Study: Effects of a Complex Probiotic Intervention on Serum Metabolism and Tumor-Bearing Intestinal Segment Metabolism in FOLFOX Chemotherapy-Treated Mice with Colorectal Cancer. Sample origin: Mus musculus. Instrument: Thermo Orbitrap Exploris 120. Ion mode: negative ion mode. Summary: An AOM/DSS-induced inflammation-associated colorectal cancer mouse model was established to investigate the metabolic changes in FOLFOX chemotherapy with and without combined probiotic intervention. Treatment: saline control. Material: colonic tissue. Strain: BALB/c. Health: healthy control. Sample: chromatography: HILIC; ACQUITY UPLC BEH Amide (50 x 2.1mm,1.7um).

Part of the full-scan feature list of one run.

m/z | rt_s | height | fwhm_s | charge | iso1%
843.611 | 96 | 1.8e5 | 7 | - | -
310.114 | 96 | 1.7e5 | 4 | - | -
224.048 | 96 | 1.7e5 | 9 | - | -
869.672 | 97 | 1.4e6 | 8 | 1 | 51
872.647 | 97 | 8.3e5 | 9 | 1 | 55
176.038 | 97 | 7.2e5 | 5 | - | -
848.647 | 97 | 6.9e5 | 11 | 1 | 81
285.206 | 97 | 3.3e5 | 10 | - | -
820.615 | 97 | 3.0e5 | 9 | 1 | 81
740.556 | 97 | 2.8e5 | 7 | - | -
403.083 | 97 | 2.7e5 | 4 | - | -
158.060 | 97 | 2.2e5 | 28 | - | -
844.613 | 97 | 2.1e5 | 9 | - | -
143.991 | 97 | 1.9e5 | 20 | - | -
185.038 | 97 | 1.8e5 | 17 | - | -
256.012 | 97 | 1.8e5 | 14 | - | -
354.038 | 97 | 1.7e5 | 9 | - | -
171.957 | 97 | 1.4e5 | 15 | - | -
870.629 | 97 | 1.4e5 | 8 | - | -
180.027 | 97 | 6.0e5 | 17 | - | -
396.106 | 97 | 4.3e5 | 5 | - | -
818.594 | 97 | 3.6e5 | 17 | - | -
819.608 | 97 | 3.0e5 | 9 | - | -
867.656 | 97 | 2.5e5 | 7 | 1 | 55
446.181 | 97 | 2.0e5 | 3 | - | -
112.003 | 97 | 1.7e5 | 26 | - | -
442.173 | 97 | 1.6e5 | 3 | - | -
294.048 | 97 | 1.6e5 | 11 | - | -
406.195 | 97 | 1.5e5 | 3 | - | -
333.111 | 98 | 1.0e6 | 5 | - | -
273.006 | 98 | 7.2e5 | 5 | - | -
172.097 | 98 | 5.7e5 | 5 | - | -
240.035 | 98 | 3.8e5 | 26 | - | -
99.021 | 98 | 3.2e5 | 12 | - | -
843.657 | 98 | 2.9e5 | 7 | 1 | 51
828.620 | 98 | 2.2e5 | 7 | - | -
197.807 | 98 | 2.1e5 | 15 | - | -
369.088 | 98 | 1.9e5 | 3 | - | -
215.032 | 98 | 1.8e5 | 8 | - | -
817.595 | 98 | 1.7e5 | 6 | - | -
571.346 | 98 | 1.6e5 | 3 | - | -
183.001 | 98 | 1.6e5 | 12 | - | -
742.547 | 98 | 1.5e5 | 9 | - | -
792.583 | 99 | 1.2e6 | 8 | 1 | 59
290.051 | 99 | 7.9e5 | 24 | - | -
102.031 | 99 | 7.6e5 | 26 | - | -
142.025 | 99 | 4.9e5 | 34 | - | -
791.578 | 99 | 4.7e5 | 8 | - | -
764.596 | 99 | 4.6e5 | 7 | - | -
817.641 | 99 | 3.5e5 | 8 | 1 | 54
163.061 | 99 | 3.2e5 | 6 | - | -
227.128 | 99 | 2.3e5 | 7 | - | -
841.642 | 99 | 2.0e5 | 5 | - | -
208.061 | 99 | 1.5e5 | 5 | - | -
509.308 | 99 | 1.4e5 | 9 | - | -
226.056 | 99 | 1.4e5 | 3 | - | -
766.566 | 99 | 1.2e6 | 9 | 1 | 51
441.239 | 99 | 9.6e5 | 6 | 1 | 31
177.040 | 99 | 5.9e5 | 31 | - | -
98.020 | 99 | 5.7e5 | 13 | - | -
272.040 | 99 | 5.6e5 | 23 | - | -
815.625 | 99 | 4.4e5 | 7 | 1 | 48
504.295 | 99 | 3.0e5 | 7 | - | -
121.029 | 99 | 3.0e5 | 32 | - | -
849.530 | 99 | 2.4e5 | 6 | 1 | 75
842.547 | 99 | 2.0e5 | 5 | - | -
389.289 | 99 | 1.5e5 | 21 | - | -
811.467 | 99 | 1.5e5 | 3 | - | -
797.491 | 99 | 1.5e5 | 4 | - | -
151.039 | 100 | 1.3e6 | 5 | - | -
84.620 | 100 | 6.6e5 | 3 | - | -
107.050 | 100 | 4.9e5 | 5 | - | -
822.510 | 100 | 3.2e5 | 7 | 1 | 51
295.061 | 100 | 2.8e5 | 21 | - | -
468.258 | 100 | 1.9e5 | 7 | - | -
277.050 | 100 | 1.9e5 | 15 | - | -
501.250 | 100 | 1.8e5 | 5 | - | -
293.064 | 100 | 1.8e5 | 3 | - | -
218.005 | 100 | 1.7e5 | 18 | - | -
187.097 | 100 | 1.5e5 | 7 | - | -
853.605 | 101 | 5.5e5 | 5 | 1 | 51
182.012 | 101 | 2.4e5 | 4 | - | -
838.484 | 101 | 2.4e5 | 7 | - | -
751.547 | 101 | 2.1e5 | 11 | - | -
795.493 | 101 | 2.0e5 | 5 | - | -
97.040 | 101 | 1.7e5 | 24 | - | -
865.505 | 101 | 1.5e5 | 6 | - | -
546.391 | 101 | 7.7e5 | 6 | 1 | 29
211.027 | 101 | 5.6e5 | 4 | - | -
790.570 | 101 | 5.2e5 | 7 | - | -
382.079 | 101 | 3.8e5 | 4 | - | -
81.949 | 101 | 3.4e5 | 7 | - | -
465.284 | 101 | 3.2e5 | 7 | - | -
294.039 | 101 | 3.0e5 | 7 | - | -
253.048 | 101 | 2.8e5 | 3 | - | -
142.050 | 101 | 2.5e5 | 6 | - | -
228.027 | 101 | 2.4e5 | 24 | - | -
892.614 | 101 | 2.3e5 | 3 | - | -
227.201 | 101 | 2.2e5 | 43 | - | -
148.043 | 101 | 2.1e5 | 3 | - | -
